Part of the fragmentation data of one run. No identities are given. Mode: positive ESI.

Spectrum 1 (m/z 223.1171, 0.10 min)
#M/Z I(rel)
66.9487 602
71.0122 482
77.0777 517
86.8895 653
96.9722 435
124.0906 485
153.0903 549
163.0749 472
177.0905 1000
177.1796 535
205.1218 942

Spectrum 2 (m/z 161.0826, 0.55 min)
#M/Z I(rel)
103.0232 89
121.0335 45
131.0182 54
133.0337 1000
151.0441 524
156.0153 52
156.0498 67

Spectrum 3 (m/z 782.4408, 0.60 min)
#M/Z I(rel)
80.9471 258
196.8638 223
198.8610 265
254.8221 596
256.8192 1000
258.8161 386
312.7800 117
314.7776 332
316.7737 194
370.7384 96
372.7357 304
374.7319 249
430.6943 125
432.6908 119

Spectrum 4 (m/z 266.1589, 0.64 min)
#M/Z I(rel)
73.0278 15
101.0588 8
103.0382 16
147.0643 9
175.0595 12
248.0889 23
248.1287 9
266.1554 1000

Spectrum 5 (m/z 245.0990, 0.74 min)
#M/Z I(rel)
164.9201 191
164.9831 280
171.1160 172
185.0952 264
185.1318 171
186.0978 423
199.1098 352
203.1049 312
203.1415 169
217.0844 180
217.1221 238
227.1063 439
227.1418 375
230.0880 1000

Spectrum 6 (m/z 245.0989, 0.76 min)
#M/Z I(rel)
164.9203 143
164.9832 463
185.0952 332
185.1319 281
186.0992 323
199.0752 239
199.1097 560
203.1043 354
217.1213 386
221.9286 144
227.0695 280
227.1043 530
227.1427 328
230.0882 1000

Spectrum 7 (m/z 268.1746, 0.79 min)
#M/Z I(rel)
59.8881 385
64.9156 501
89.9901 459
91.8761 474
95.9131 452
104.9224 677
110.1249 479
117.0534 1000
125.8740 419
158.0762 533
212.9736 835
220.0913 727
242.2387 533
250.1421 784

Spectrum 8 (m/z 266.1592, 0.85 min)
#M/Z I(rel)
58.9914 67
93.0461 60
102.1027 64
139.0737 119
168.0656 59
178.0856 120
184.0491 84
206.0797 124
220.0602 91
220.0967 105
248.0544 94
248.0896 1000
248.1284 138
264.1030 59

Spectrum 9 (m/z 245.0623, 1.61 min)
#M/Z I(rel)
70.0649 6
112.0863 7
126.0117 6
185.0955 7
187.0561 18
199.0728 12
199.1106 7
217.0862 11
217.0963 6
217.1214 5
227.0694 6
227.1068 6
227.1434 6
245.0615 1000

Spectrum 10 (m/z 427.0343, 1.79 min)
#M/Z I(rel)
212.0529 32
241.1182 38
244.0794 38
257.0744 36
269.1113 790
271.1269 308
285.1059 64
299.1215 127
300.1299 60
363.1188 37
391.1107 47
409.1196 61
427.0333 1000

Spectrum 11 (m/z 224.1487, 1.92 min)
#M/Z I(rel)
97.0519 190
136.0748 123
164.0704 175
164.1069 177
178.0498 188
178.0850 333
178.1213 277
192.0652 142
196.0587 146
196.0956 236
206.0426 281
206.0789 1000
206.1151 506
206.1537 116

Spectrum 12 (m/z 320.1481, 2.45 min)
#M/Z I(rel)
168.1012 14
221.0919 10
230.1177 8
230.1525 173
246.1477 25
248.1259 11
258.1475 108
274.1037 10
276.1578 86
302.1133 77
302.1407 21
303.1008 9
303.1303 9
320.1490 1000

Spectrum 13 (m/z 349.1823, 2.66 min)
#M/Z I(rel)
285.1133 17
287.1375 47
289.1157 22
303.0910 22
303.1307 61
304.1129 17
305.1484 39
313.1100 16
317.1106 36
321.1439 15
331.0891 32
331.1262 169
331.1622 42
349.1777 1000

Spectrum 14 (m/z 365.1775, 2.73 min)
#M/Z I(rel)
347.1251 16
347.1652 371
348.1709 19
365.1746 1000

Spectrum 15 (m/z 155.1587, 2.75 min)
#M/Z I(rel)
91.0535 167
92.0597 282
121.0972 745
155.1581 1000

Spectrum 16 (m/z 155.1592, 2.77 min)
#M/Z I(rel)
91.0534 161
92.0597 266
121.0972 711
155.1580 1000

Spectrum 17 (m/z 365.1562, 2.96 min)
#M/Z I(rel)
301.1104 24
305.1108 27
305.1484 16
306.1588 15
315.1331 15
319.1258 47
320.1095 15
321.1813 15
329.1086 22
333.1065 46
333.1432 37
347.1213 117
347.1617 123
365.1609 1000

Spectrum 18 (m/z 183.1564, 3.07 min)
#M/Z I(rel)
165.1454 1000
183.1562 80

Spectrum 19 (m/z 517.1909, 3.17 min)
#M/Z I(rel)
89.0588 735
97.0276 565
107.0851 355
111.0430 658
125.0220 607
133.0847 776
155.0692 881
224.9708 684
226.9672 988
437.2161 379
453.1534 330
471.1260 323
499.1695 1000
500.1938 691

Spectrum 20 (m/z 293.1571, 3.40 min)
#M/Z I(rel)
105.0327 32
171.1197 795
172.1231 57
262.1059 36
275.1457 52
293.1553 1000

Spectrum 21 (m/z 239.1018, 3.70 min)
#M/Z I(rel)
89.0589 45
133.0850 29
161.0699 38
178.0853 9
179.0819 17
189.0648 17
193.0830 9
193.0978 14
207.0754 99
211.0723 9
211.1103 21
221.0911 125
222.0746 16
239.1033 1000

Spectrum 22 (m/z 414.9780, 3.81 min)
#M/Z I(rel)
105.1445 331
136.0906 337
152.0195 321
185.0258 628
203.0362 1000
248.9525 313
292.9117 342
309.0324 355
312.0524 348
339.8072 309
369.1402 672
383.1204 355
397.1306 562
397.1728 869

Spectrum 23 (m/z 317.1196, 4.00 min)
#M/Z I(rel)
120.0797 19
211.1112 20
229.1200 24
243.1345 30
253.1207 30
257.1183 36
271.1002 23
271.1302 76
285.1223 38
289.1500 20
299.0996 42
299.1334 59
299.1662 29
317.1195 1000

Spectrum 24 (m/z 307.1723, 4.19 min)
#M/Z I(rel)
185.1356 1000
186.1389 81
307.1719 703

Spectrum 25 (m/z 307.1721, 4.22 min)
#M/Z I(rel)
185.1354 1000
186.1387 80
307.1715 804

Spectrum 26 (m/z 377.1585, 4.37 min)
#M/Z I(rel)
271.1311 80
285.1462 83
299.1277 75
313.1098 50
313.1433 116
317.1075 52
317.1414 87
331.1198 72
331.1559 127
341.1386 82
345.1415 107
359.1132 95
359.1524 231
377.1603 1000

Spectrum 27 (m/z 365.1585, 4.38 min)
#M/Z I(rel)
205.0967 173
217.1034 945
220.1194 104
259.1299 93
287.1250 92
301.1429 159
305.1408 125
319.1560 137
329.1381 110
333.1427 161
347.0234 170
347.1124 104
347.1510 242
365.1600 1000

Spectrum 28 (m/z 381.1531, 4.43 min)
#M/Z I(rel)
252.1586 74
257.1158 103
275.1240 93
299.1268 88
303.1255 102
317.1386 176
321.1386 93
331.1283 86
335.1508 137
345.1328 110
349.0920 105
349.1365 274
363.1482 249
381.1474 1000

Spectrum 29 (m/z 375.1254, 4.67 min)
#M/Z I(rel)
269.1146 14
283.1306 13
301.1444 10
303.1771 14
311.1291 12
311.1635 13
315.1257 17
329.1394 21
329.1756 14
331.1558 12
343.1265 17
357.1350 34
357.1720 18
375.1226 1000

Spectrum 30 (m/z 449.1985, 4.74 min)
#M/Z I(rel)
448.2265 115
449.1418 70
449.1955 1000

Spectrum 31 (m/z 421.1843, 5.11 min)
#M/Z I(rel)
297.1475 81
315.1582 82
325.1155 163
329.1375 79
343.1245 404
357.1351 82
357.1700 87
375.1843 95
385.1346 93
389.1202 85
389.1670 81
403.1399 170
403.1829 157
421.1859 1000

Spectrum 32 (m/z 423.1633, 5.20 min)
#M/Z I(rel)
229.1211 47
317.1356 65
341.1422 49
345.1300 73
359.1469 73
361.1616 65
363.1444 56
377.1587 78
379.1690 57
387.1752 50
391.1351 90
405.1477 100
405.1983 73
423.1581 1000

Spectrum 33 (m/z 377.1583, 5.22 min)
#M/Z I(rel)
229.1212 25
271.1309 33
285.1464 31
299.1260 44
313.1411 55
313.1772 24
317.1373 42
331.1516 65
341.1353 39
341.1719 31
345.1363 33
359.1468 82
359.1836 29
377.1543 1000

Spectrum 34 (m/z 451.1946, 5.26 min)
#M/Z I(rel)
327.1574 78
331.1159 66
355.1539 70
369.1667 75
373.1276 66
373.1605 84
389.1578 71
391.1413 66
405.1921 67
407.1652 76
419.1235 87
433.1459 84
433.1900 178
451.2014 1000

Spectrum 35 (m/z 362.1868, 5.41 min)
#M/Z I(rel)
110.0592 10
192.0679 16
210.0781 16
280.1890 18
298.1994 184
344.1871 18
362.1869 1000

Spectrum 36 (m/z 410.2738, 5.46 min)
#M/Z I(rel)
215.1264 1000
259.1526 185
303.1796 82
332.1507 102
346.1649 80
347.1469 98
347.2063 406
350.1590 100
364.1743 108
378.1148 89
378.1515 149
392.1709 153
392.2067 98
393.1502 89

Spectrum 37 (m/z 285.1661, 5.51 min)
#M/Z I(rel)
211.1104 26
211.1471 18
225.0919 36
225.1266 46
239.1065 28
239.1418 49
243.1122 99
243.1376 32
257.1212 28
257.1483 41
267.0752 31
267.1367 44
267.1758 20
285.1668 1000

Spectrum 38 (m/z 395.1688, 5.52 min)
#M/Z I(rel)
271.1310 80
289.1423 84
297.1825 128
299.1256 84
303.1595 58
317.1380 104
331.1537 70
335.1464 84
349.1641 78
351.1371 58
359.1460 60
363.1399 118
377.1567 122
395.1633 1000

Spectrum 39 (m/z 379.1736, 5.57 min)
#M/Z I(rel)
255.1360 38
273.1466 49
287.1615 35
297.1463 36
301.1411 63
315.1567 71
319.1524 40
333.1672 77
343.1506 55
347.1090 67
347.1490 33
361.1238 44
361.1609 112
379.1693 1000

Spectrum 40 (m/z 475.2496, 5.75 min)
#M/Z I(rel)
133.1004 33
135.0797 35
147.0796 34
369.1665 42
397.1635 34
411.1774 38
413.1916 33
429.1901 43
431.2028 34
443.1664 41
457.1140 38
457.1725 68
457.2234 42
475.2442 1000

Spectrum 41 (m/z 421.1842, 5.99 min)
#M/Z I(rel)
121.0638 75
165.0902 58
283.1324 61
297.1442 61
325.1428 61
343.1544 85
357.1714 80
359.1816 63
361.1625 93
375.1773 61
377.1945 68
389.1571 105
403.1721 131
421.1887 1000

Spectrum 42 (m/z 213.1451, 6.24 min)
#M/Z I(rel)
153.0902 38
157.1002 87
171.0796 55
171.1159 61
185.0951 121
185.1312 92
195.0777 33
195.1142 37
195.1368 58
198.1026 37
213.1448 1000

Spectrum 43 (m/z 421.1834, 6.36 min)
#M/Z I(rel)
157.1324 66
315.1573 45
325.1416 37
343.1527 64
359.1816 43
361.1633 60
375.1779 37
377.1506 44
377.1915 48
385.1811 79
389.1574 82
403.1681 83
403.2102 36
421.1797 1000

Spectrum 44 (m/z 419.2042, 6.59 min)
#M/Z I(rel)
151.0743 52
327.1574 49
341.1725 93
355.1878 82
359.1469 79
359.1792 81
373.1992 91
375.1767 71
383.1817 52
387.1381 74
387.1773 66
401.1497 107
401.1938 110
419.2084 1000

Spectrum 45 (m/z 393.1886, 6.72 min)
#M/Z I(rel)
213.1259 447
223.1444 578
255.1362 512
269.1516 466
297.1472 484
301.1425 530
315.1552 804
329.1727 819
333.1313 475
333.1682 465
357.1660 575
361.1248 788
361.1603 962
375.1777 1000

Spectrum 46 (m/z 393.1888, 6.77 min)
#M/Z I(rel)
155.0246 1000
201.1218 813
269.1531 538
273.1468 493
297.1466 602
315.1556 678
329.1738 753
333.1697 506
343.1494 430
347.1830 510
357.1664 574
361.1219 552
361.1630 837
375.1763 771

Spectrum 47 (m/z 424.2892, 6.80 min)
#M/Z I(rel)
120.8531 210
148.0033 333
170.0488 200
208.0942 358
215.8847 290
229.1407 1000
242.1207 197
334.1619 195
346.1157 212
361.1640 306
361.1992 327
364.1408 360
396.2172 319
406.2665 788

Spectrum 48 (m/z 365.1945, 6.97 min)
#M/Z I(rel)
193.0855 55
245.1163 69
259.1305 75
273.1113 77
287.1269 61
287.1637 79
301.1800 98
305.1378 121
315.1584 57
329.1740 79
333.1309 133
333.1689 70
347.1844 141
365.1893 1000

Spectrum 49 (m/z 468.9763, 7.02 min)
#M/Z I(rel)
126.0905 5
156.1012 6
169.0123 54
174.0666 117
175.0743 47
186.0148 17
193.1577 7
300.9707 11
306.2417 7
324.0618 6
326.9497 12
342.0717 12
452.1633 6
468.9753 1000

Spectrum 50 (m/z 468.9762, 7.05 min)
#M/Z I(rel)
169.0123 57
174.0667 117
175.0743 45
186.0149 16
300.9701 10
324.0612 7
326.9498 11
342.0715 12
468.9753 1000

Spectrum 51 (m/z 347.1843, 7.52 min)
#M/Z I(rel)
159.1156 137
201.1262 69
205.1208 74
221.1519 42
229.1208 117
247.1312 223
269.1523 61
283.1659 48
287.1613 119
301.1781 71
315.1569 48
329.1713 134
329.2071 38
347.1801 1000

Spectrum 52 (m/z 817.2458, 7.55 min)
#M/Z I(rel)
523.3306 119
527.2790 330
593.2317 42
689.3303 1000

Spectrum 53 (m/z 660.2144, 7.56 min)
#M/Z I(rel)
104.1063 383
127.1027 48
156.8942 44
184.0722 1000
199.0238 42
285.9071 46
288.2097 40
343.1744 43
526.8167 49
604.2722 42

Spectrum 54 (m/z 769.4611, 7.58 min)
#M/Z I(rel)
353.1543 29
673.4056 25
691.4264 102
692.4294 36
709.4368 485
710.4405 188
751.4437 54
769.4586 1000

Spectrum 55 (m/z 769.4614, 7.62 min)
#M/Z I(rel)
67.0098 46
93.0900 50
100.0462 48
200.0018 46
206.7577 44
318.1001 53
474.9800 48
479.2661 45
483.7428 49
495.9200 55
517.1265 48
691.4100 103
709.4371 521
769.4616 1000

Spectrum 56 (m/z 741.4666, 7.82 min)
#M/Z I(rel)
68.9767 52
70.1035 52
87.9054 55
95.0934 52
112.0162 64
127.9682 56
160.8665 83
184.0721 91
262.2087 56
290.8134 55
587.9545 56
628.8287 62
681.4301 121
741.4674 1000

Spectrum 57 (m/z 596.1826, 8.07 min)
#M/Z I(rel)
127.1113 99
155.0100 129
217.1942 115
235.2045 256
258.7219 67
271.2267 68
278.2473 104
296.2573 72
300.0103 65
309.2402 1000
314.3389 69
327.2500 321
402.7911 67
500.7759 94

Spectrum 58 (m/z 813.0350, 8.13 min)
#M/Z I(rel)
331.0976 105
455.1853 75
521.2318 1000
523.2472 307

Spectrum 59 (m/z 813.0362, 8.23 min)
#M/Z I(rel)
331.0975 115
345.1136 74
389.1408 55
521.2324 1000
523.2474 287

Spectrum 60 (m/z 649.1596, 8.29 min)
#M/Z I(rel)
176.9920 67
195.0017 1000
217.1948 49
269.0380 44
271.2251 47
309.2408 73
327.2518 96
349.2327 514
367.2435 99
503.2329 49
521.2432 70

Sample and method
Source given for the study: environmental samples
Acquired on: LTQ Orbitrap Elite
Material: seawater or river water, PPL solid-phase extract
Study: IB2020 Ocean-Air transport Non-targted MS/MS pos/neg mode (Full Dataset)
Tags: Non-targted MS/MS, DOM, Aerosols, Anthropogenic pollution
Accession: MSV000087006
